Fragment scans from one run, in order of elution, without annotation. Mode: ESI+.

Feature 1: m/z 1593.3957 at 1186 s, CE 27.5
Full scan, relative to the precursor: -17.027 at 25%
519.4420	999
521.4584	904
547.4776	622
495.4431	615
573.4931	381
575.5023	358
601.5231	318
545.4622	256
493.4280	213
549.4899	199
673.5667	196
902.4128	187
734.6647	185
542.8322	170
123.1163	140
182.0371	118
138.0123	99
111.1401	99

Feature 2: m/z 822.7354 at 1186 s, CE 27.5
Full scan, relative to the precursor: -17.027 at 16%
91.9488	999
95.0858	803
91.9550	684
123.1176	656
121.1020	558
109.1017	540
463.7158	411
57.0705	409
83.0859	399
525.4708	396
331.0446	392
577.4962	392
522.4557	387
67.0545	378
637.9587	376
212.9177	365
373.6855	359
151.8452	331

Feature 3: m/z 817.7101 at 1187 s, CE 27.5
109.1015	999
95.0860	964
184.0741	896
91.9547	829
93.0703	738
494.4276	737
83.0859	711
81.0702	680
91.9484	615
550.4914	521
85.1015	512
57.0703	509
69.0703	469
97.1017	440
368.7488	440
135.1176	437
111.1171	399
71.0857	381

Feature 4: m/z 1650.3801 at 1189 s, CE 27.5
849.6972	999
823.6813	824
875.7144	281
569.4557	132
797.6652	128
541.4286	112
621.4901	108
1594.2993	98
545.4633	98
874.6942	93
803.1819	81
1088.9883	80
774.1596	75
595.4677	73
433.7839	70
427.4606	66
254.0633	63
152.7778	47

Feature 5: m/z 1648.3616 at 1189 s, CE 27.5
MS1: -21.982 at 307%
899.7154	999
925.7288	890
873.7056	811
999.9492	450
619.4869	441
707.7218	328
175.4899	253
242.0821	251
271.3470	244
219.6053	230
143.1289	211

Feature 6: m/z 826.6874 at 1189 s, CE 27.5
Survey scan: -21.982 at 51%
91.9540	999
91.9481	756
296.8803	424
309.2661	409
204.7939	375
59.9391	348

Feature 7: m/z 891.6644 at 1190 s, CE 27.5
91.9529	999
823.6770	937
710.9966	281
472.6664	272
216.9147	251
259.1977	250
886.8976	243
763.3629	243
397.4453	238
226.0444	235
149.0049	217
370.1697	211
150.0441	206

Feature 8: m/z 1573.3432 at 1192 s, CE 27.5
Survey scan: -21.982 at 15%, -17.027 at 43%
811.6831	999
785.6736	749
824.6927	511
798.6626	379
850.6930	304
1349.3958	281
1111.7585	272
311.8754	212
245.6008	201
239.5462	197
188.3032	176
177.7111	167
145.2573	158

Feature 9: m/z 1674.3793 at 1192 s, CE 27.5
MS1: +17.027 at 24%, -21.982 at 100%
899.7102	999
873.7007	774
486.9716	221
654.9344	208
262.2635	201
406.7090	190
466.9751	185
250.8378	165
220.0089	165
238.7231	161
148.0184	145

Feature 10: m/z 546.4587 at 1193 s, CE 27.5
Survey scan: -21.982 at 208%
91.9533	999
95.0858	654
121.1017	605
81.0702	541
427.8943	500
109.1016	499
511.5666	489
135.1166	452
67.0543	452
115.9054	429
93.0703	428
83.9974	411
318.6772	393
149.1175	374
69.0701	344
84.0817	339

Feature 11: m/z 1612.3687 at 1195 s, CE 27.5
849.6935	999
850.7002	952
823.6869	365
875.7144	344
876.7194	314
785.6619	265
786.6726	243
811.6862	187
824.6868	185
489.1539	144
1419.9828	143
543.4422	137
499.2834	118
373.7175	112
344.0823	110
262.0335	109
357.2606	103
283.5383	96

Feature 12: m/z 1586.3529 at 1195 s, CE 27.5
850.7015	999
849.6989	996
823.6842	942
824.6854	671
785.6716	494
1453.5615	194
786.6700	185
399.7058	145
299.5475	132
266.7542	122
247.3654	115
193.4537	114
142.7951	101

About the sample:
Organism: Mus musculus
Mass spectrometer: Thermo Q Exactive Orbitrap
Sample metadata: material: blood plasma; medium: linoleic acid-enriched diet; treatment: vehicle; chromatography: Reversed phase; Thermo Acclaim C30 (150 x 2.1mm,3um); sample source: Plasma
Study: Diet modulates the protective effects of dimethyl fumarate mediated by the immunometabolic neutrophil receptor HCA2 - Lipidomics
